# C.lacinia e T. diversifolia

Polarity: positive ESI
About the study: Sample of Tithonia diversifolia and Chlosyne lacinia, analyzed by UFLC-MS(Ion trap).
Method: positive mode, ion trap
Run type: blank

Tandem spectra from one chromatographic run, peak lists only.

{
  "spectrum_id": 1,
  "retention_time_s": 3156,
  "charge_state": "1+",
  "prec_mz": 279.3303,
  "peak_list": [[149.1254, 100], [205.1256, 64], [219.1785, 54], [223.1699, 9], [201.1680, 6], [237.9921, 4], [167.0208, 4]]
}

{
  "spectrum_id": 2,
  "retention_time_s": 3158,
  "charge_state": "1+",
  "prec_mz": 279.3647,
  "peak_list": [[149.1180, 100], [219.1383, 65], [205.1180, 41], [201.2007, 20]]
}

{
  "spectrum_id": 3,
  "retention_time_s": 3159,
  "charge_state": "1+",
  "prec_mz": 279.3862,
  "peak_list": [[149.1223, 100], [219.1502, 89], [205.1203, 31], [201.1422, 10], [191.1956, 4], [223.1699, 3]]
}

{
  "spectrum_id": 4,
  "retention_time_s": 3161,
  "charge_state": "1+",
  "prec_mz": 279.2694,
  "peak_list": [[149.1251, 100], [219.1160, 74], [205.1368, 43], [201.1520, 20], [223.1255, 5], [260.9294, 3], [215.1168, 3]]
}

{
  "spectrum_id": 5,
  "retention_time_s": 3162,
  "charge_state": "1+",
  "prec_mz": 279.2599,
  "peak_list": [[149.1275, 100], [219.1421, 53], [205.1039, 34], [201.1643, 8], [183.1795, 4], [167.1250, 4], [223.1004, 4]]
}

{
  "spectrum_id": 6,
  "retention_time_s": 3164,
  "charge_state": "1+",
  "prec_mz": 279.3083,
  "peak_list": [[149.1360, 100], [219.1427, 42], [205.1559, 34], [201.1789, 4], [223.1382, 4]]
}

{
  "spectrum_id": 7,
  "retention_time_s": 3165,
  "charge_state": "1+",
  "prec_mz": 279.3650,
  "peak_list": [[149.1254, 100], [219.0905, 93], [205.1161, 45], [167.0747, 13], [223.2104, 6], [154.1483, 5], [191.1169, 3], [153.0237, 3]]
}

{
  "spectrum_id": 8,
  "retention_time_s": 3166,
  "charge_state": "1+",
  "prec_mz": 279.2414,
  "peak_list": [[149.1270, 100], [219.1333, 64], [205.1352, 50], [204.7666, 7], [263.2419, 3]]
}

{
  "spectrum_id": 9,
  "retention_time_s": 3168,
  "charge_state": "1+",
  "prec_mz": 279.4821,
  "peak_list": [[149.1298, 100], [219.1415, 81], [205.1431, 48], [201.1291, 22], [223.1270, 3], [203.8047, 3]]
}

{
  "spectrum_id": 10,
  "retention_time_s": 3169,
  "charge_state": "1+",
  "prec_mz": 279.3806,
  "peak_list": [[149.1211, 100], [219.1340, 69], [205.1042, 54], [201.1378, 9]]
}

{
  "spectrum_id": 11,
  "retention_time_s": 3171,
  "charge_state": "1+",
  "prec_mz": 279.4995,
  "peak_list": [[149.1471, 100], [219.1531, 52], [205.1178, 27], [201.1026, 17], [191.1126, 8]]
}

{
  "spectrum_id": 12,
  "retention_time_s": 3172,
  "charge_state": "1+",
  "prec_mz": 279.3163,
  "peak_list": [[149.1122, 100], [219.1193, 78], [205.1430, 49], [201.1432, 9], [167.1004, 5], [191.1722, 4], [223.1179, 3], [238.0482, 3]]
}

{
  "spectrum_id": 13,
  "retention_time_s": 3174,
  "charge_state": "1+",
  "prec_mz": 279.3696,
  "peak_list": [[149.1639, 100], [219.0927, 54], [205.1026, 47], [201.1777, 5], [190.0778, 4], [190.9765, 4], [167.0733, 4]]
}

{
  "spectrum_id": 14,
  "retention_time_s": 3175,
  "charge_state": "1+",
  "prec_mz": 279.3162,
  "peak_list": [[149.1202, 100], [219.1135, 47], [205.1447, 28], [201.1058, 9], [261.3165, 3], [256.0545, 3]]
}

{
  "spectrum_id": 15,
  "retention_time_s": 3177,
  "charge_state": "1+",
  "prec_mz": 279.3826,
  "peak_list": [[149.1370, 100], [219.1120, 51], [205.1406, 40], [201.1053, 13], [223.1912, 6], [237.1172, 4]]
}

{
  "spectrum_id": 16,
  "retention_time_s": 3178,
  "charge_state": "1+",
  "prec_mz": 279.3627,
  "peak_list": [[149.1653, 100], [219.1411, 84], [205.1602, 40], [201.1249, 9], [183.1231, 5], [179.1795, 5]]
}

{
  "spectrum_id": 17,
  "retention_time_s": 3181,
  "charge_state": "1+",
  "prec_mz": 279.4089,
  "peak_list": [[149.1530, 100], [219.1418, 95], [205.1388, 48], [201.1463, 20], [237.0232, 3]]
}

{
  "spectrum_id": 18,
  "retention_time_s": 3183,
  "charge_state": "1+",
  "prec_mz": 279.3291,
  "peak_list": [[219.1632, 100], [149.1091, 94], [205.1408, 39], [201.1407, 25], [223.1582, 7], [169.0238, 5], [150.0542, 4], [167.0835, 4]]
}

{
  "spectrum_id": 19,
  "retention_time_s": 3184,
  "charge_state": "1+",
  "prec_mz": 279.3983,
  "peak_list": [[149.1075, 100], [205.1127, 55], [219.1136, 47], [201.1451, 10], [223.1590, 4]]
}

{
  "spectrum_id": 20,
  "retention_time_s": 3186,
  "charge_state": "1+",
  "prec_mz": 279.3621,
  "peak_list": [[149.1315, 100], [205.1267, 45], [219.1151, 41], [201.1793, 5], [191.0466, 3], [220.0230, 3], [261.2750, 3]]
}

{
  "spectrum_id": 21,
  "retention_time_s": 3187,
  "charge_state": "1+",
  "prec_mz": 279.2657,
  "peak_list": [[149.1089, 100], [219.1208, 68], [205.0959, 44], [201.1882, 5], [243.1453, 4]]
}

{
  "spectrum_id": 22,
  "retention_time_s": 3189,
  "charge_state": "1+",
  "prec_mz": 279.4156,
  "peak_list": [[149.0970, 100], [219.1056, 72], [205.1588, 47], [201.1810, 6], [261.1570, 4]]
}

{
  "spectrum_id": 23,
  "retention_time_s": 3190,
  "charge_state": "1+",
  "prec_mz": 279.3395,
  "peak_list": [[219.1044, 100], [149.1207, 78], [205.0599, 26], [191.1107, 7], [201.1506, 5], [205.2411, 4], [200.8733, 4]]
}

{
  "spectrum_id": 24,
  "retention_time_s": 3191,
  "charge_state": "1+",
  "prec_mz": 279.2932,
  "peak_list": [[149.1192, 100], [219.1153, 63], [205.1623, 41], [223.0637, 4], [201.1732, 4], [197.1793, 3]]
}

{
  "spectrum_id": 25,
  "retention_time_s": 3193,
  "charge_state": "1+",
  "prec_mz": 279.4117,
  "peak_list": [[149.1385, 100], [219.1182, 47], [205.1307, 19], [201.1258, 8], [223.1336, 5], [191.1641, 3]]
}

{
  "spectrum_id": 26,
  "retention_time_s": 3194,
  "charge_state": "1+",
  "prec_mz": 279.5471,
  "peak_list": [[149.1359, 100], [205.1189, 49], [219.0966, 42], [201.0618, 6]]
}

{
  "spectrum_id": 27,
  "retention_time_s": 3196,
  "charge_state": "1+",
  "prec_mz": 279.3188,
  "peak_list": [[149.1353, 100], [219.1455, 67], [205.1044, 50], [237.0239, 5], [201.1315, 5], [261.2739, 3]]
}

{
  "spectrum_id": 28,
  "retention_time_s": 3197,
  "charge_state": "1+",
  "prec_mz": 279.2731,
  "peak_list": [[149.1420, 100], [219.1121, 64], [205.1252, 31], [201.0797, 17], [204.8302, 6]]
}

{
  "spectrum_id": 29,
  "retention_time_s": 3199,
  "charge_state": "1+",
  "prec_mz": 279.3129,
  "peak_list": [[149.1445, 100], [219.1305, 52], [205.1465, 47], [204.7751, 11], [223.1958, 11], [191.1119, 11], [167.0938, 6], [221.1169, 6], [201.1241, 3]]
}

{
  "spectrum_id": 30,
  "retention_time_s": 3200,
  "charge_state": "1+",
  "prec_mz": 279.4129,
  "peak_list": [[149.1806, 100], [219.1292, 80], [205.1573, 51], [201.0921, 16], [261.1796, 12], [223.0879, 6], [191.1415, 4]]
}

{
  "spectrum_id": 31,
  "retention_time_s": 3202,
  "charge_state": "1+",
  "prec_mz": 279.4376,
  "peak_list": [[149.1206, 100], [205.1238, 66], [219.1197, 34], [201.0666, 9], [209.2105, 4], [243.1481, 3]]
}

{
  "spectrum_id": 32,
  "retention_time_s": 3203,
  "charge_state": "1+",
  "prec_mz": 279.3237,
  "peak_list": [[149.1179, 100], [219.1341, 51], [205.1212, 35], [205.2311, 3], [261.0970, 3], [223.1289, 3]]
}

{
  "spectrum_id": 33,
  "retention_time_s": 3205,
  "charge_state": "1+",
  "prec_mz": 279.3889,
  "peak_list": [[149.1183, 100], [219.1366, 75], [205.1409, 44], [201.1485, 6]]
}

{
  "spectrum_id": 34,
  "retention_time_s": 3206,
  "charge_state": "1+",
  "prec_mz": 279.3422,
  "peak_list": [[149.1187, 100], [219.1255, 59], [205.1274, 35], [201.1614, 6], [223.2068, 5]]
}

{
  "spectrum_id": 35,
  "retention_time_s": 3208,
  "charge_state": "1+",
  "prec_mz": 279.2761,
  "peak_list": [[149.1388, 100], [219.0933, 55], [205.1185, 27], [219.2125, 8], [201.0987, 5], [221.2270, 5], [205.2354, 4], [255.9922, 4], [261.3046, 4]]
}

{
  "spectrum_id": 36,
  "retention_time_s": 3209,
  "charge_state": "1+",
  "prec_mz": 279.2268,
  "peak_list": [[149.1142, 100], [219.1412, 62], [205.1515, 50], [201.0961, 9], [167.1364, 5], [223.2624, 4], [173.0543, 4]]
}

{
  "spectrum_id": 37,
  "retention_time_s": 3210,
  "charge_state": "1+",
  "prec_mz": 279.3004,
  "peak_list": [[149.0797, 100], [219.1579, 59], [205.1143, 37], [201.0792, 14], [191.1287, 5]]
}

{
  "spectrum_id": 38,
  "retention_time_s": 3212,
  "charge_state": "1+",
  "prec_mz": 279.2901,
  "peak_list": [[149.1276, 100], [219.1569, 57], [205.1344, 51], [201.1271, 6]]
}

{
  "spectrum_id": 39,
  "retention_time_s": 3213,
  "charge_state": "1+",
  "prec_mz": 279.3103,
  "peak_list": [[149.1015, 100], [219.1173, 77], [205.1321, 53], [201.1210, 10], [191.1119, 7], [261.1555, 5], [187.1494, 3]]
}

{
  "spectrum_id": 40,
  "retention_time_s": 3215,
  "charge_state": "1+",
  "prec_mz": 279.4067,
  "peak_list": [[149.1091, 100], [219.1423, 65], [205.1277, 50], [201.1250, 10]]
}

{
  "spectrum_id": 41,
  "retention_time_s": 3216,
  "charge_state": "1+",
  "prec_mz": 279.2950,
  "peak_list": [[149.1000, 100], [219.1096, 84], [205.1145, 73], [201.1238, 10], [215.1169, 5], [191.0256, 5]]
}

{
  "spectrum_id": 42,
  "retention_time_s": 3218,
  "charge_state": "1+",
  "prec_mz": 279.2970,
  "peak_list": [[149.1329, 100], [219.1322, 49], [205.1485, 37], [201.1341, 8], [167.1170, 4], [223.2023, 3]]
}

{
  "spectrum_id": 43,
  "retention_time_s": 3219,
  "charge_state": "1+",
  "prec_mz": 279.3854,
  "peak_list": [[149.1400, 100], [219.1044, 65], [205.1066, 33], [201.1774, 15], [191.1675, 6], [223.1554, 3]]
}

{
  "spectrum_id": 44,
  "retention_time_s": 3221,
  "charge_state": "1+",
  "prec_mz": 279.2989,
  "peak_list": [[149.0977, 100], [219.1455, 61], [205.1095, 51], [201.0675, 14], [274.9608, 7], [187.1485, 7], [220.0545, 5], [223.1485, 4]]
}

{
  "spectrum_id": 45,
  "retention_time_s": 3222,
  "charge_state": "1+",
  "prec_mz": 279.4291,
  "peak_list": [[149.1347, 100], [219.0915, 61], [205.1234, 52], [201.1760, 13], [261.1170, 5]]
}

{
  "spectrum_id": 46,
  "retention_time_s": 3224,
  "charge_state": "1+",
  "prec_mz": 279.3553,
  "peak_list": [[219.1436, 100], [149.1104, 94], [205.1421, 91], [201.1278, 15], [215.2107, 3], [261.2729, 3]]
}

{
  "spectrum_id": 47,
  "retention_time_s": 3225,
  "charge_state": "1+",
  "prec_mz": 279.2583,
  "peak_list": [[149.1140, 100], [219.1231, 76], [205.0981, 35], [201.0918, 10], [222.7751, 5], [237.8982, 4], [243.1479, 4]]
}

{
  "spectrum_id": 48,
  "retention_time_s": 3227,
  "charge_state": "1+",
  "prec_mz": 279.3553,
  "peak_list": [[149.1452, 100], [219.1217, 59], [205.0966, 35], [201.1860, 11], [233.1693, 4], [223.0152, 4], [187.2341, 3], [207.2106, 3]]
}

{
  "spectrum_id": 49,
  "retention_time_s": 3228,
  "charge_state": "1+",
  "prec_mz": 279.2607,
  "peak_list": [[149.0934, 100], [219.1137, 86], [205.1411, 48], [201.0994, 19], [204.8560, 18]]
}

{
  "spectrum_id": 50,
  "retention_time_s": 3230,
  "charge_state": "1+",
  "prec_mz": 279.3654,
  "peak_list": [[149.1243, 100], [205.1399, 79], [219.1368, 72], [201.1691, 11], [167.0935, 7], [191.0455, 4]]
}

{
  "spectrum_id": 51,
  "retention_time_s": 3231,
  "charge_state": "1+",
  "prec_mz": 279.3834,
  "peak_list": [[149.1274, 100], [219.1301, 85], [205.1204, 47], [201.1209, 12], [261.3214, 5], [135.1794, 4], [191.1574, 4]]
}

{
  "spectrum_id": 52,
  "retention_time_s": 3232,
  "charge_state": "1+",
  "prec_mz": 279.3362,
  "peak_list": [[149.1284, 100], [219.1357, 84], [205.1071, 42], [201.1225, 10], [223.1937, 3]]
}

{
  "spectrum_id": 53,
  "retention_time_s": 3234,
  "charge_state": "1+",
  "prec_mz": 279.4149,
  "peak_list": [[219.0976, 100], [149.1543, 90], [205.1379, 30], [201.1130, 16], [243.1810, 4]]
}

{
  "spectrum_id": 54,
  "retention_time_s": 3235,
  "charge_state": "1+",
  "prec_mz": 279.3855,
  "peak_list": [[149.1349, 100], [219.1316, 80], [205.1299, 50], [201.1091, 12], [261.1884, 5], [191.0507, 4]]
}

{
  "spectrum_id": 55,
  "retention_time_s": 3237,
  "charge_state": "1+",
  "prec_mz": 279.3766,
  "peak_list": [[219.1605, 100], [149.1042, 95], [205.1482, 50], [223.2097, 6], [201.1349, 6], [196.1815, 4], [204.2493, 3]]
}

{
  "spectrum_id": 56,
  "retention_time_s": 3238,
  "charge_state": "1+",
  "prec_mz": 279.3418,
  "peak_list": [[149.0994, 100], [205.1471, 46], [219.1213, 31], [201.1003, 8], [223.2420, 3]]
}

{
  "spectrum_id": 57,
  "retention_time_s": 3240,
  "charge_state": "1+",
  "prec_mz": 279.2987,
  "peak_list": [[149.1338, 100], [219.1222, 77], [205.1232, 58], [201.1227, 20], [223.1422, 16], [191.1458, 7], [181.2108, 6]]
}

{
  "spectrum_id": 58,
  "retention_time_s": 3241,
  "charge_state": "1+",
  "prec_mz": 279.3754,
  "peak_list": [[149.1136, 100], [219.1099, 50], [205.1797, 27], [201.2538, 6], [191.2194, 3]]
}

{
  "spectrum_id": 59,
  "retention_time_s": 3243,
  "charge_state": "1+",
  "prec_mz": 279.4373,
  "peak_list": [[149.1129, 100], [219.1282, 79], [205.0744, 54], [187.1722, 5], [201.0596, 5], [159.1483, 4]]
}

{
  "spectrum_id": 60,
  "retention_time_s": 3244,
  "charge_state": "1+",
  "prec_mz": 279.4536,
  "peak_list": [[149.1357, 100], [219.1227, 68], [205.1149, 42], [201.1964, 11], [223.1284, 7], [173.1794, 4], [217.1482, 3]]
}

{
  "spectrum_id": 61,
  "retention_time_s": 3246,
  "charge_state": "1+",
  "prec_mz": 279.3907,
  "peak_list": [[149.1364, 100], [219.1111, 82], [205.1308, 41], [201.1785, 13], [223.2307, 7], [243.2050, 4]]
}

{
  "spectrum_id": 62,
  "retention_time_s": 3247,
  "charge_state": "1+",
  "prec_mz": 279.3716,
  "peak_list": [[149.1012, 100], [205.1278, 69], [219.1347, 53], [201.1664, 12], [167.1483, 7], [223.1229, 6], [261.1138, 5]]
}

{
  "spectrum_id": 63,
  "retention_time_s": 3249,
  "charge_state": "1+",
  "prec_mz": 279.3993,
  "peak_list": [[149.0954, 100], [219.1424, 75], [205.1221, 74], [201.1385, 7], [204.0943, 3]]
}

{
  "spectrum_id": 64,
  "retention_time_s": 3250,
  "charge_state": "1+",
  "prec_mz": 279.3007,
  "peak_list": [[149.1001, 100], [219.1464, 52], [205.1380, 29], [223.1122, 7], [201.1073, 5], [167.1170, 3]]
}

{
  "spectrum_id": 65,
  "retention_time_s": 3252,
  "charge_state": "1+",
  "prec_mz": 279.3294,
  "peak_list": [[149.1189, 100], [219.1266, 47], [205.1307, 40], [201.1489, 14], [223.1551, 4]]
}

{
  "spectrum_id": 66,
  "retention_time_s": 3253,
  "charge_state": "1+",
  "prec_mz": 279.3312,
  "peak_list": [[149.1374, 100], [205.1613, 76], [219.1470, 73], [201.0790, 15], [191.1188, 8], [261.2671, 4]]
}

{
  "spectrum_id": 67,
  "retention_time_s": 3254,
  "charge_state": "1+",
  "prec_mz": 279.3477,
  "peak_list": [[149.1332, 100], [219.1478, 68], [205.1470, 41], [201.0933, 8], [191.2165, 4]]
}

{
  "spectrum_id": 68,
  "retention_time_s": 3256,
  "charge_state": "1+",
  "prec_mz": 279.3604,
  "peak_list": [[219.1310, 100], [149.1303, 89], [205.1315, 29], [201.1283, 22], [261.1750, 6], [173.2108, 3]]
}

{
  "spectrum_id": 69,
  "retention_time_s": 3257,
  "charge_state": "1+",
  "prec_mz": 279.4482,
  "peak_list": [[149.1185, 100], [205.1527, 52], [219.1343, 37], [201.1036, 15], [223.2756, 6], [191.1961, 4], [195.0854, 3], [233.1610, 3]]
}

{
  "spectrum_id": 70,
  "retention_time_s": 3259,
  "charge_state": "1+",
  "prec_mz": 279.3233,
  "peak_list": [[149.1433, 100], [219.1364, 93], [205.1093, 45], [201.1167, 7], [255.9803, 5]]
}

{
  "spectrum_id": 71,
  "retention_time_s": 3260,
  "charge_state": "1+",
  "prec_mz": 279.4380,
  "peak_list": [[149.1311, 100], [219.1298, 39], [205.1036, 37], [223.2017, 4]]
}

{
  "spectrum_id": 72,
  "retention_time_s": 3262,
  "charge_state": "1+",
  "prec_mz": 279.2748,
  "peak_list": [[149.1115, 100], [219.1471, 52], [205.1659, 35], [201.0531, 8], [223.1166, 4], [167.2105, 3], [261.2582, 3]]
}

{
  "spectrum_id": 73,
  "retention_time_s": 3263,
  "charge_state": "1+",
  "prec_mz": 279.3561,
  "peak_list": [[149.1190, 100], [219.1377, 75], [205.0978, 64], [201.1010, 23], [167.1253, 6], [191.1685, 5], [223.1371, 5], [243.1887, 3]]
}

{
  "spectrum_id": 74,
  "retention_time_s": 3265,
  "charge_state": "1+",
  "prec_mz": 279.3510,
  "peak_list": [[149.1240, 100], [219.1252, 79], [205.1293, 31], [201.0832, 14], [191.0635, 5]]
}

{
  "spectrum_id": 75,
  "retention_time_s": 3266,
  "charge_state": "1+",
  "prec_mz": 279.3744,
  "peak_list": [[149.1383, 100], [219.1317, 79], [205.1226, 40], [201.1114, 12], [167.1170, 5]]
}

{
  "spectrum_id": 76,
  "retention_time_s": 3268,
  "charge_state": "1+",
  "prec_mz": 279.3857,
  "peak_list": [[219.1309, 100], [149.1431, 79], [205.1388, 42], [201.1498, 17], [261.2321, 8], [191.0567, 5]]
}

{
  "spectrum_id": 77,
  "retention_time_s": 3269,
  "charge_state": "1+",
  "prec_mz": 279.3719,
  "peak_list": [[149.1276, 100], [219.1294, 84], [205.1250, 35], [201.1285, 16], [237.9324, 3]]
}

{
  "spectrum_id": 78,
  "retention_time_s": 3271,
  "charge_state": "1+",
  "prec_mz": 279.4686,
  "peak_list": [[149.1279, 100], [219.1281, 47], [205.1309, 43], [201.0664, 9]]
}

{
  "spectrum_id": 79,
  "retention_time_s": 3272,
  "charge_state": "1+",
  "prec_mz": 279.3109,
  "peak_list": [[149.1044, 100], [219.1088, 55], [205.1139, 48], [201.1158, 19], [204.7812, 4]]
}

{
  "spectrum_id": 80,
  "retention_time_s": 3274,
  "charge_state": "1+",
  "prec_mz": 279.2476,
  "peak_list": [[149.1415, 100], [219.1330, 55], [205.1182, 36], [201.1259, 6]]
}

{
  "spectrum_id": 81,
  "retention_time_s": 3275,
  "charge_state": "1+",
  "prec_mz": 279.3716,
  "peak_list": [[149.0875, 100], [219.1060, 79], [205.1226, 46], [201.1361, 11], [191.1440, 6], [203.2128, 6], [261.2418, 3]]
}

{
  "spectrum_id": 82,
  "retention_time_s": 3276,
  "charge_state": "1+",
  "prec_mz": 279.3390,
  "peak_list": [[149.1311, 100], [219.1391, 53], [205.1232, 24], [201.1246, 14]]
}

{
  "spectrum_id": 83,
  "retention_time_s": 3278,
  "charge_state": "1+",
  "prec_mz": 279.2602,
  "peak_list": [[149.1061, 100], [205.1453, 49], [219.1190, 36], [201.1488, 6], [223.1804, 4], [204.2028, 4], [191.1103, 3]]
}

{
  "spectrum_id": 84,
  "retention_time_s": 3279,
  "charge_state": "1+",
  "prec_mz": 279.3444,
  "peak_list": [[149.0838, 100], [219.1042, 54], [205.0961, 47], [201.0740, 20], [191.1381, 8], [259.2419, 4], [223.0865, 3], [141.1173, 3]]
}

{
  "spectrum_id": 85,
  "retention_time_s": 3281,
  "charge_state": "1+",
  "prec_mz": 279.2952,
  "peak_list": [[149.1180, 100], [219.1273, 47], [205.1906, 22], [201.0633, 8]]
}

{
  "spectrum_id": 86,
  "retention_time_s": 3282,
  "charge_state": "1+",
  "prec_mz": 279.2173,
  "peak_list": [[149.1151, 100], [219.1221, 35], [205.1233, 33], [201.1563, 5]]
}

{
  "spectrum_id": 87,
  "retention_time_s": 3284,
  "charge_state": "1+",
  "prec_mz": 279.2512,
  "peak_list": [[149.1177, 100], [219.1199, 50], [205.1575, 41], [201.0616, 6], [223.2043, 5]]
}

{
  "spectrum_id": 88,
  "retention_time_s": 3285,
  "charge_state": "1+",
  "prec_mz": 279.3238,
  "peak_list": [[149.1346, 100], [219.1498, 54], [205.1505, 51], [201.1223, 12], [215.2110, 3]]
}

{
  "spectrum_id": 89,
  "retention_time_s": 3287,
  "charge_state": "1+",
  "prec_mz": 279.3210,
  "peak_list": [[149.1155, 100], [219.1145, 53], [205.1419, 34], [201.2005, 18], [223.1648, 7], [167.0858, 4]]
}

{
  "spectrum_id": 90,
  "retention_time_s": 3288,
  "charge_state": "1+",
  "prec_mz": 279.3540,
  "peak_list": [[219.1545, 100], [149.1371, 93], [205.0908, 66], [201.0628, 13], [223.1156, 5], [237.9921, 4], [167.0314, 4]]
}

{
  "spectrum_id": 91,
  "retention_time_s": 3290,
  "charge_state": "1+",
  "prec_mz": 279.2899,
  "peak_list": [[149.1009, 100], [219.1134, 49], [205.1402, 47], [204.8559, 7], [191.1521, 3]]
}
